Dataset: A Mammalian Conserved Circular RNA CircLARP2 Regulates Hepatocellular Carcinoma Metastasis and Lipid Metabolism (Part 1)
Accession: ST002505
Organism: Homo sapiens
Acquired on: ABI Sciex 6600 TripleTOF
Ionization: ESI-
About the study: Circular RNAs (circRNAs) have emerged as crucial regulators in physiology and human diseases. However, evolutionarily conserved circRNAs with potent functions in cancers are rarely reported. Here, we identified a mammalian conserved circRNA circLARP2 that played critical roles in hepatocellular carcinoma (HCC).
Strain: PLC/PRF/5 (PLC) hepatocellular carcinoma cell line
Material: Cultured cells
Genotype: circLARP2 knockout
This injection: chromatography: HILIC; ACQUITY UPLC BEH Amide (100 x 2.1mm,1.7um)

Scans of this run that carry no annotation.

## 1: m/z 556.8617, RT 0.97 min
180.8281 9
180.8432 7
241.0694 9
353.0499 100
354.0301 4
354.0539 11
375.0396 17
454.9583 7

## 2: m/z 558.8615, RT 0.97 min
129.0587 14
182.8213 34
353.0552 100
354.0486 21
355.0487 14
355.0646 14
375.0341 34
454.9464 14
456.9476 21
456.9686 21

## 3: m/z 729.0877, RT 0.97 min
353.0420 100
354.0486 8
375.0259 10
729.0889 83

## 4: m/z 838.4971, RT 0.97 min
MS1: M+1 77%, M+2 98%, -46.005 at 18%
78.9103 11
281.2502 33
353.0420 94
729.0661 44
729.0812 44
742.5435 44
744.5397 82
744.5666 100
745.5638 22
838.4892 33

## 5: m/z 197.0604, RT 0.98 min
78.9191 100
79.9598 52
80.9188 35
139.0675 17
150.0175 17
182.8118 17
182.8251 35

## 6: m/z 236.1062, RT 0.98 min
63.9599 27
79.9548 8
80.9138 6
116.0541 8
148.0500 14
149.0947 6
177.0894 100
191.1113 6
192.1169 31
217.0882 8

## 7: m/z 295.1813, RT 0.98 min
59.0051 25
80.9150 50
96.9606 50
129.0555 25
192.1208 50
198.0615 100
221.1504 75
222.1587 100
223.1505 100
238.1093 75

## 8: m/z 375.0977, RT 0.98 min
59.0127 5
78.9178 11
80.9163 100
220.1443 5
221.1608 14
222.1503 5
223.1546 5
236.1101 11
243.0829 5
271.0744 27

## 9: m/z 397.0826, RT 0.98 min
59.0105 24
78.9153 24
80.9163 49
96.9606 24
221.1629 49
236.0971 24
271.0651 24
271.0813 37
375.0314 100
376.0226 24

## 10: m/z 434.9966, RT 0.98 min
74.0074 8
78.9178 55
80.9138 39
110.9793 8
129.0571 31
160.8402 31
162.8351 8
192.0565 24
193.0509 8
375.0341 100

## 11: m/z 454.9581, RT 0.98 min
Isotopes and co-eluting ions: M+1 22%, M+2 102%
353.0473 100
354.0539 10
375.0314 17

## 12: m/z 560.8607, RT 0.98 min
184.8255 4
351.0331 4
353.0499 100
354.0460 9
375.0368 9
377.0368 4
456.9446 4
456.9536 4

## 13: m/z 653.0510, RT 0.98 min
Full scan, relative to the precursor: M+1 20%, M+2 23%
353.0393 100
354.0486 11
375.0341 43

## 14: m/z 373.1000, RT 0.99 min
59.0180 5
78.9178 100
80.9150 7
93.0316 7
233.1527 7

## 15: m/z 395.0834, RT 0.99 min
59.0159 60
61.9863 40
78.9178 100
80.9112 20
96.9620 40
220.1464 40
221.1503 100
236.0949 40
277.0197 40
395.0777 40

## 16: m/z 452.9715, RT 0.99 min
79.9585 26
80.9112 13
129.0491 13
163.8929 26
192.0506 13
236.1057 26
351.0329 53
352.0420 100
352.0551 40
395.2173 26

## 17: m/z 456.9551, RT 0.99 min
353.0445 100
354.0564 6
355.0539 9
375.0285 12

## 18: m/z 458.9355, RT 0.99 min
129.0570 24
353.0471 100
354.0617 6
355.0512 83
356.0713 6
375.0258 16
377.0312 9
377.0476 6

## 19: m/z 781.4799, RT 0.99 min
78.9178 15
80.9112 15
129.0506 15
281.0922 15
353.0419 15
355.0354 31
355.0804 31
376.0224 15
685.5316 31
687.5381 100

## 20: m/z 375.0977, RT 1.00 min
78.9190 7
80.9163 100
221.1587 7
236.1013 12
271.0789 17

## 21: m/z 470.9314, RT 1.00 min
353.0471 100
354.0485 8
375.0231 10
391.0022 9

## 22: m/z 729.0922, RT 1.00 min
353.0445 100
354.0458 6
375.0285 9
729.0848 55

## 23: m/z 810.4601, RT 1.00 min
78.9190 6
253.2111 6
353.0471 100
354.0406 6
375.0204 6
714.5095 9
716.5353 28
729.0848 37
729.1266 6
730.0868 9

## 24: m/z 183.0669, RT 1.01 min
78.9203 100
80.9188 90
101.9248 5
139.0775 34

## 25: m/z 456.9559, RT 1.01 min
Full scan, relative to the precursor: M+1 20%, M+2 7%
353.0447 100
354.0487 6
355.0488 8
375.0315 15

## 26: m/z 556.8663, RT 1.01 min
129.0555 4
180.8262 4
241.0695 4
353.0473 100
354.0513 19
355.0541 7
375.0206 18
454.9525 6
454.9704 6

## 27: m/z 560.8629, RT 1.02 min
129.0523 11
182.8176 11
184.8236 27
353.0473 100
354.0460 11
355.0461 21
375.0287 27
375.0505 11
377.0205 16
456.9417 16

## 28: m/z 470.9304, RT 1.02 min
353.0473 100
354.0513 8
390.9940 7

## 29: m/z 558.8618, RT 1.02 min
129.0539 5
182.8233 10
182.8347 6
353.0447 100
354.0513 8
375.0260 18
454.9554 11
456.9507 8

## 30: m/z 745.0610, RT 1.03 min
255.2298 6
281.2526 35
282.2503 9
353.0421 100
354.0513 7
456.9537 6
745.0576 12

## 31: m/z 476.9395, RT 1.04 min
78.9204 12
80.9176 5
99.9288 9
129.0572 9
353.0502 19
355.0358 5
373.0561 9
375.0345 100

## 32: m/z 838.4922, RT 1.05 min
78.9179 8
80.9164 6
255.2300 5
281.2552 6
742.5365 43
743.5477 5
744.5596 100
745.5568 11
764.5218 5
838.4900 30

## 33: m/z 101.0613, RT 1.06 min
41.9979 100
83.9267 100
101.0584 100

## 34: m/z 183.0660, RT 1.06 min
78.9191 98
80.9163 100
109.0193 7
139.0758 62

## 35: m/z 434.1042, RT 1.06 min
78.9191 88
80.9150 100
129.0571 28
160.8455 56
192.0468 15
281.1017 15
282.0944 11
282.1109 15
375.0259 61
376.0252 15

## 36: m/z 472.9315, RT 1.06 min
353.0499 100
354.0539 5
355.0460 7
371.0609 22
390.9911 7

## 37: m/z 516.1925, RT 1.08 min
78.9153 100
80.9176 55
157.1197 12
158.8417 26
160.8349 20
287.1318 16
287.1485 16
353.0500 44
375.0287 20
376.0335 20

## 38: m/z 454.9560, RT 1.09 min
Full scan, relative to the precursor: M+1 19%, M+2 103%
353.0478 100
354.0518 10
375.0346 16

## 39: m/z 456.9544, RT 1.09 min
353.0478 100
354.0438 6
355.0466 9
375.0237 11

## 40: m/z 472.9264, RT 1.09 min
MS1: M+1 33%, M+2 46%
353.0478 100
354.0518 7
355.0492 9
371.0587 17
390.9973 5

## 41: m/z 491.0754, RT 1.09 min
78.9154 8
80.9151 16
129.0525 6
182.8216 8
187.0157 6
353.0187 6
353.0425 90
354.0491 6
371.0506 10
375.0265 100

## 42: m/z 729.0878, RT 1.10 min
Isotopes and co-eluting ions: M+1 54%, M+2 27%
353.0478 100
354.0438 6
375.0292 12
729.0785 51

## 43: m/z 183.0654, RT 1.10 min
78.9192 100
80.9164 87
101.0628 5
109.0180 13
139.0776 93
183.0668 5

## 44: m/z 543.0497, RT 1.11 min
78.9167 7
80.9151 10
129.0541 7
139.0743 17
353.0530 10
354.0438 10
375.0237 100
376.0312 10
391.0001 50
543.0494 7

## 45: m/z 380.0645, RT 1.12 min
59.0127 14
78.9192 28
79.9548 10
80.9151 100
93.0345 10
129.0524 10
277.0108 19
284.2749 10
300.0093 10
357.0748 14

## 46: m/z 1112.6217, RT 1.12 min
353.0424 100
354.0358 11
355.0412 11
355.0518 6
1112.6061 97

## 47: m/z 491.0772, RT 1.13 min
78.9179 12
80.9139 23
129.0540 6
160.8475 6
182.8215 6
187.0137 9
353.0503 83
371.0532 9
371.0749 6
375.0291 100

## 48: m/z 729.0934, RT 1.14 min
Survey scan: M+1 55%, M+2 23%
353.0473 100
354.0486 6
375.0260 10
729.0889 50

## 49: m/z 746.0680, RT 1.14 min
327.2306 16
353.0420 100
354.0513 49
355.0461 4
375.0341 6
729.0928 23
746.0589 13

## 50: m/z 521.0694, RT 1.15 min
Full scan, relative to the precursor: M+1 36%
78.9203 6
80.9163 7
353.0498 64
375.0313 4
390.9994 100
393.0108 6

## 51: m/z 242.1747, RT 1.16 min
41.9979 50
78.9190 100
79.9585 25
80.9175 50
97.9260 25
124.0089 25
138.8770 25
154.0682 25
162.0506 25
225.1615 75

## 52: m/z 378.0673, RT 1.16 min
59.0116 10
61.9907 20
78.9178 100
80.9150 29
93.0371 20
115.0376 10
129.0570 10
220.1505 10
236.0992 10
277.0127 20

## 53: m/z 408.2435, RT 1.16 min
59.0126 75
61.9863 25
78.9140 50
78.9577 25
79.9635 25
80.9112 100
129.0554 75
162.8297 25
184.8159 50
184.8235 50

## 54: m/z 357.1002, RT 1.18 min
59.0116 27
79.9561 100
80.9644 7
93.0318 10
94.0388 13
129.0540 6
233.1530 26
243.0306 16
264.0303 6
357.0960 98

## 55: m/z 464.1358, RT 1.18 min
78.9191 11
80.9151 100
129.0588 8
162.8371 37
182.8272 8
196.0498 5
353.0503 15
375.0100 5
375.0291 14
376.0393 5

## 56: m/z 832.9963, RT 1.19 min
129.0556 26
353.0424 41
375.0399 21
454.9498 14
456.9541 100
729.0934 82
751.0688 72
753.0803 18
773.0541 20
773.0775 18

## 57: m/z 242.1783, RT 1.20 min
42.0007 47
61.9886 23
78.9229 100
79.9561 23
80.9189 58
96.9635 23
124.0091 35
181.1591 47
225.1514 47
242.1771 35

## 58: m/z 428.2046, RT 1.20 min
61.9908 27
129.0572 100
166.0914 21
298.9977 40
353.0451 97
353.0583 21
354.0490 36
390.9972 27
392.0065 34
393.0086 21

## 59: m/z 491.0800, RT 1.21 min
129.0588 5
187.0137 8
353.0477 80
354.0438 5
375.0346 100
376.0257 5

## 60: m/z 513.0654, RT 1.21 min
78.9192 5
353.0424 31
375.0319 100
376.0284 8

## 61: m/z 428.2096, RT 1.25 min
61.9885 48
78.9202 13
129.0554 100
166.1002 13
298.9971 27
353.0443 40
354.0562 28
371.0606 28
391.0131 24
392.0029 24

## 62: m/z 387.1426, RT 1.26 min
59.0170 17
78.9216 7
80.9151 7
129.0571 100
277.0270 10

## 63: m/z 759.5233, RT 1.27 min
129.0555 10
281.2527 30
327.2358 20
353.0448 20
375.0262 10
388.2484 10
454.9436 10
685.5396 100
686.5333 20
759.5217 58

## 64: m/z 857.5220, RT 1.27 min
129.0508 100
353.0422 34
353.0527 34
375.0370 34
685.5065 34
759.5178 34
764.5176 34
773.0342 66
805.5251 34

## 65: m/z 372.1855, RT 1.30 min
59.0127 58
78.9167 32
79.9574 17
93.0359 27
100.9329 100
115.0408 17
116.9324 22
129.0556 27
156.9966 94
157.9965 32

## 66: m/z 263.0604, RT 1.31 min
41.9988 18
61.9896 6
111.0178 100
115.0391 6
150.0347 7

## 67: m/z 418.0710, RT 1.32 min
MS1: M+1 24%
59.0148 29
61.9896 19
74.0061 17
80.9175 6
115.0391 8
129.0538 26
146.9697 6
192.0506 100
267.0822 6
282.2549 6

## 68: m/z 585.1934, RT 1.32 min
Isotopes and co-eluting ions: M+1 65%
129.0554 35
192.0487 4
209.1073 6
281.1040 100
353.0471 7
375.0285 35
432.9767 4

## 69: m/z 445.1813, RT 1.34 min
59.0117 7
78.9192 100
129.0556 70
145.1274 9
192.0470 12
220.1425 15
221.1506 49
236.1082 51
287.1345 9
293.1732 13

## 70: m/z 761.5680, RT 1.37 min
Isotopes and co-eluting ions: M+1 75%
327.2257 7
687.5427 100
688.4862 5
688.5120 5

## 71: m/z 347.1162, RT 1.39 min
42.0016 12
59.0181 24
61.9908 100
78.9204 12
89.9393 24
96.9593 24
111.0164 12
119.9432 12
129.0540 36
146.9681 24

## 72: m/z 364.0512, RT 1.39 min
41.9989 11
59.0149 5
61.9908 22
78.9191 100
96.9593 5
129.0556 22
149.0588 16
163.8966 11
169.0982 22
255.1155 16

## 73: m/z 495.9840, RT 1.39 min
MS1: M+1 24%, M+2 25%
129.0603 12
353.0449 72
354.0383 8
375.0316 100
376.0337 12
377.0453 8

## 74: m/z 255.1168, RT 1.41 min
41.9979 66
59.0127 34
61.9919 66
66.0112 34
78.9191 66
96.9621 66
111.0193 66
116.9277 66
116.9338 66
212.0498 100

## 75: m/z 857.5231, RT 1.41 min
111.0208 4
129.0571 8
253.1688 4
353.0395 4
713.5451 4
773.0615 12
783.5791 4
857.5328 100

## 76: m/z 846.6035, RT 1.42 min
61.9919 40
108.0474 100
115.0422 100
129.0524 80
166.0461 40
353.0395 40
454.9526 40
716.5134 40
772.5889 100
846.6021 80

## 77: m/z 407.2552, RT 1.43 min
59.0159 12
61.9885 7
78.9565 29
80.9151 10
110.9868 35
119.9463 7
129.0555 22
167.0107 70
239.2404 58
407.2553 100

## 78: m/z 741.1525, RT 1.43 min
281.2432 5
353.0474 38
375.0261 100
376.0281 9

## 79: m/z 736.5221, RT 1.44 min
61.9908 80
146.9680 40
281.0971 60
301.2101 60
303.2278 80
375.0261 100
658.4587 80
662.4453 60
687.5276 60
687.5754 60

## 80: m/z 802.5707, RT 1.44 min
129.0539 19
353.0527 19
375.0315 26
728.5277 48
728.5732 100
736.5407 13
737.5211 13
750.5216 13
750.5447 13
802.5766 74

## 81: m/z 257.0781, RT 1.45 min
41.9989 76
55.0155 15
59.0148 15
65.0263 30
78.9191 30
81.0251 46
83.0473 15
83.0550 15
92.0140 15
124.0387 100

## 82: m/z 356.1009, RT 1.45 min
59.0138 18
61.9897 5
79.9548 7
81.9510 16
82.9590 5
93.0331 29
94.0373 9
134.0481 100
196.0496 7
274.0973 21

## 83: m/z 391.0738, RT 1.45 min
59.0138 32
61.9919 16
74.0074 32
192.0449 90
255.2276 24
271.0722 62
271.0861 100
272.0864 24
327.0477 24
356.0557 91

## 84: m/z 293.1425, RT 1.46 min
77.0356 8
96.9607 34
99.0822 8
115.0407 19
121.0337 21
145.1205 11
192.1170 11
220.1465 45
221.1547 100
236.1037 45

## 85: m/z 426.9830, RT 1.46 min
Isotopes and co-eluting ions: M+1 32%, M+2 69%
59.0170 6
61.9919 8
111.0253 6
129.0571 21
130.0583 6
349.3214 6
353.0474 100
354.0408 6
391.0052 78
392.0089 6

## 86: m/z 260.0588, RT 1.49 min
79.9573 33
87.9977 67
96.0442 33
96.0510 33
107.0405 100
126.0026 33
146.0174 67

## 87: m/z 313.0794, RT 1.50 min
79.9548 100
91.0233 100

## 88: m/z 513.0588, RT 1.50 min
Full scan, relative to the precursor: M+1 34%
146.9681 10
353.0396 10
375.0289 100
376.0255 5

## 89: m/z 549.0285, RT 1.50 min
146.9664 16
353.0501 100
375.0262 47
377.0125 16
390.9998 16
513.1859 16
549.0314 16

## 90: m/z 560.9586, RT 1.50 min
115.0377 25
129.0572 50
146.9647 25
353.0607 75
375.0262 100
375.0507 25
376.0310 25
390.9998 25

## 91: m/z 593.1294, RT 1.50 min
134.0449 75
146.9630 50
165.0553 50
209.0445 100
230.9547 25
296.0769 25
353.0581 50
357.0614 25
375.0262 100
376.0092 25

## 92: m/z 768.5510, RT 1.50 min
61.9897 12
253.2158 12
281.2410 12
305.2425 37
353.0528 25
375.0289 49
376.0310 49
377.0098 25
716.5248 49
768.5403 100

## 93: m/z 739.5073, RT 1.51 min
256.2366 29
279.2298 37
281.0949 22
281.2457 22
303.2303 37
304.2417 61
528.0781 29
687.5352 100
689.5446 37
689.5668 29

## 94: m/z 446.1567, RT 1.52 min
78.9191 18
79.9574 8
80.9176 40
129.0572 100
169.0928 10
184.0585 45
253.2159 16
255.1111 10
353.0476 10
374.0392 15

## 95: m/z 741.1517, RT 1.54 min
279.2249 6
281.2431 8
353.0262 6
353.0473 19
375.0260 100
376.0280 11
741.1428 8

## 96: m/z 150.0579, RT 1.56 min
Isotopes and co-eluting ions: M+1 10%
41.9998 25
78.9554 12
79.9536 12
92.0248 12
92.0558 25
93.0345 25
107.0391 38
114.9383 62
121.0523 62
122.0593 100

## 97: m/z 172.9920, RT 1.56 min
79.9561 100
93.0318 7
108.0226 14
109.0297 9
136.9399 33
154.9539 5
172.9905 30

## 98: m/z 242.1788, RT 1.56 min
41.9980 26
57.0327 5
61.9853 10
72.0037 5
78.9129 10
78.9216 10
181.1534 93
198.1843 10
224.1615 15
225.1492 100

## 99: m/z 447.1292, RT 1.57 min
80.9151 49
129.0604 14
157.0811 19
169.0965 24
174.0566 24
181.1591 14
225.1513 14
287.1368 33
311.0787 14
447.1284 100

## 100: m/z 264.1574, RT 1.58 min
41.9989 40
59.0106 40
61.9864 100
79.9586 40
111.0209 40
115.0393 60
178.0539 60
204.0085 40
244.1315 40
246.1445 40

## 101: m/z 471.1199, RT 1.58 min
74.0050 8
78.9216 4
115.0408 10
129.0540 4
171.0572 4
192.0470 48
353.0503 100
354.0516 8
375.0345 38
376.0311 6

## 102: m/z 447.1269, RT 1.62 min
59.0127 28
80.9176 58
115.0422 23
129.0523 17
134.0448 17
169.0981 79
255.1108 56
281.0570 28
287.1365 100
353.0499 23

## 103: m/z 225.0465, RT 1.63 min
41.0032 33
42.0007 67
59.0127 100
61.9886 67
71.0115 33
78.9129 33
129.0556 67
153.0636 33

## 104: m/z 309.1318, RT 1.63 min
96.9607 50
115.0377 100
119.0508 25
129.0540 50
134.0433 25
152.0847 25
159.1040 25
171.0958 25
171.1252 25
208.1030 25

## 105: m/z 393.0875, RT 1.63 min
59.0149 67
61.9886 33
74.0014 33
93.0331 33
115.0362 67
146.9715 33
192.0430 67
241.0630 67
283.0820 100
357.1171 67

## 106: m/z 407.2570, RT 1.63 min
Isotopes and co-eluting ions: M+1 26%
59.0149 12
74.0050 6
78.9566 25
80.9138 6
110.9838 53
115.0407 12
167.0071 100
192.0430 12
239.2339 19
407.2583 96

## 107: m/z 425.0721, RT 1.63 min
78.9591 33
114.0392 67
129.0620 100
167.0089 67
239.2426 100
250.0596 33
287.1272 33
407.2469 100

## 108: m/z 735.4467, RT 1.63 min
115.0437 40
158.0264 20
526.3488 20
620.3877 40
657.4245 20
657.4749 100
685.5066 40
685.5323 40
726.5230 20
726.5496 60

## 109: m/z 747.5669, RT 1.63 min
255.2210 16
281.2457 47
327.2409 31
328.2330 100
353.0396 31
353.0554 31
354.0462 31
657.4930 31
673.5256 31
747.5723 46

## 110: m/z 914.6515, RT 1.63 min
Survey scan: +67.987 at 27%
129.0556 65
183.0647 33
327.2282 33
328.2356 33
436.2874 33
673.5182 33
673.5402 33
747.5070 100
748.5023 49
914.6487 97

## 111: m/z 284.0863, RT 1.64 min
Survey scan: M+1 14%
74.0268 9
82.0439 14
115.0437 29
116.0043 9
134.0417 9
150.0589 9
152.0466 100
152.0830 23
168.0620 9
225.1534 9

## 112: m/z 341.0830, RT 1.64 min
59.0159 7
70.0321 13
115.0407 20
129.0540 13
146.0870 13
152.0449 27
152.0847 20
211.0219 13
239.0188 13
341.0876 100

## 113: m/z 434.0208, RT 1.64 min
61.9919 10
115.0407 10
121.9397 5
134.0482 15
134.0579 10
341.0746 10
341.0876 15
375.0289 100
376.0064 15
376.0310 46

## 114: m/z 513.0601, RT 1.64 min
375.0262 100
376.0337 6

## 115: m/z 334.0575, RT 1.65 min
61.9874 7
74.0073 100
75.0116 9
115.0421 7
166.0966 9
192.0526 5
193.0567 13
290.0773 5

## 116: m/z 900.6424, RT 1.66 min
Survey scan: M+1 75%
59.0094 6
115.0391 100
116.9292 6
129.0570 6
141.0163 15
744.5586 6
748.5399 9
770.5547 9
770.5937 6
900.6315 80

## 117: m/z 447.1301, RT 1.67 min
80.9175 12
114.0391 7
134.0480 7
169.0981 27
174.0545 9
255.1107 15
281.0522 8
287.1364 24
353.0524 7
447.1337 100

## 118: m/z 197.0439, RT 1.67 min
45.9934 33
59.0138 33
61.9875 100
78.9204 33
79.9523 33
95.9547 33
115.0408 67
123.0252 67
176.9662 33
180.0205 67
